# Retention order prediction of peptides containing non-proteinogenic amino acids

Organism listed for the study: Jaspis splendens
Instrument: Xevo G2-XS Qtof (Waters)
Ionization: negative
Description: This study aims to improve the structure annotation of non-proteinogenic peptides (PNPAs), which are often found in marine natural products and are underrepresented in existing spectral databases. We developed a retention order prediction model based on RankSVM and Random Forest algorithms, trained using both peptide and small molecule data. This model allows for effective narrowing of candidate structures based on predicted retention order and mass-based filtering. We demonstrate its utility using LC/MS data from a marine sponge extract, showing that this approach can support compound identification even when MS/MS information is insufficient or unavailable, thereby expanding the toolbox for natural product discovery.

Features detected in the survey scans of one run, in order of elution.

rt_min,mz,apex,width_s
10.95,136.895,4.1e2,1
10.95,178.842,3.2e2,0
10.95,278.184,2.8e2,1
10.95,115.929,3.6e2,1
10.95,638.145,3.0e2,1
10.96,98.936,3.1e2,1
10.96,278.188,3.7e2,1
10.96,771.519,3.6e2,1
10.96,299.733,3.2e2,1
10.96,199.850,3.0e2,0
10.96,201.858,2.6e2,1
10.96,187.941,2.4e2,1
10.96,178.844,4.0e2,1
10.97,377.273,4.8e2,1
10.97,136.890,2.9e2,1
10.97,118.931,2.7e2,1
10.97,101.939,3.7e2,2
10.97,153.868,2.4e2,3
10.97,763.488,3.2e2,1
10.97,98.945,3.1e2,1
10.97,236.818,2.5e2,0
10.97,201.854,3.4e2,1
10.98,637.145,5.0e2,2
10.98,199.848,3.0e2,1
10.98,285.245,4.1e2,1
10.98,339.202,3.0e2,0
10.98,714.208,2.5e2,1
10.98,112.986,3.9e2,0
10.98,299.258,6.1e2,1
10.98,102.930,4.6e2,1
10.98,295.738,3.4e2,2
10.98,269.209,2.7e2,1
10.98,297.734,5.9e2,1
10.99,297.238,4.3e2,1
10.99,637.154,5.6e2,4
10.99,771.512,5.5e2,0
10.99,295.733,4.8e2,2
10.99,178.839,2.8e2,1
10.99,134.904,2.4e2,1
11.00,637.144,4.7e2,2
11.00,494.109,3.3e2,1
11.00,101.939,6.0e2,1
11.00,219.847,3.1e2,2
11.00,114.937,2.9e2,1
11.00,145.922,2.4e2,1
11.00,299.729,4.1e2,0
11.00,216.852,2.6e2,1
11.00,297.734,4.9e2,1
11.00,285.242,3.3e2,1
11.01,381.194,2.9e2,2
11.01,297.245,3.4e2,1
11.01,269.217,3.8e2,1
11.01,228.858,3.0e2,2
11.01,761.508,3.0e2,1
11.01,176.841,2.6e2,2
11.02,178.847,4.1e2,1
11.02,285.248,3.2e2,1
11.02,257.821,2.7e2,0
11.02,299.261,5.5e2,2
11.02,117.929,5.2e2,1
11.02,201.861,4.6e2,1
11.02,102.933,3.8e2,3
11.02,98.938,5.2e2,0
11.02,106.040,3.7e2,0
11.02,355.286,3.0e2,1
11.03,299.256,5.6e2,1
11.03,162.841,3.2e2,2
11.03,377.269,4.9e2,1
11.03,160.841,2.8e2,2
11.03,689.405,2.6e2,1
11.03,299.271,4.8e2,0
11.03,255.825,2.6e2,1
11.03,98.938,4.2e2,1
11.03,228.850,4.0e2,1
11.03,235.823,2.7e2,1
11.04,201.857,2.9e2,1
11.04,117.927,2.7e2,1
11.04,745.506,4.2e2,1
11.04,761.524,2.4e2,1
11.04,299.270,2.4e2,1
11.05,297.241,3.5e2,1
11.05,102.930,2.8e2,1
11.05,295.735,5.4e2,2
11.05,297.736,5.3e2,2
11.05,771.512,4.7e2,1
11.05,269.213,4.3e2,1
11.05,236.817,3.2e2,1
11.05,182.987,5.0e2,0
11.05,117.926,3.2e2,1
11.05,155.866,2.5e2,1
11.05,745.517,4.6e2,1
11.05,89.023,2.6e2,1
11.06,112.988,3.6e2,2
11.06,182.993,3.5e2,1
11.06,638.154,2.8e2,1
11.06,117.934,2.7e2,1
11.06,299.262,3.6e2,1
11.06,713.183,3.1e2,1
11.07,160.844,3.0e2,1
11.07,297.245,2.8e2,1
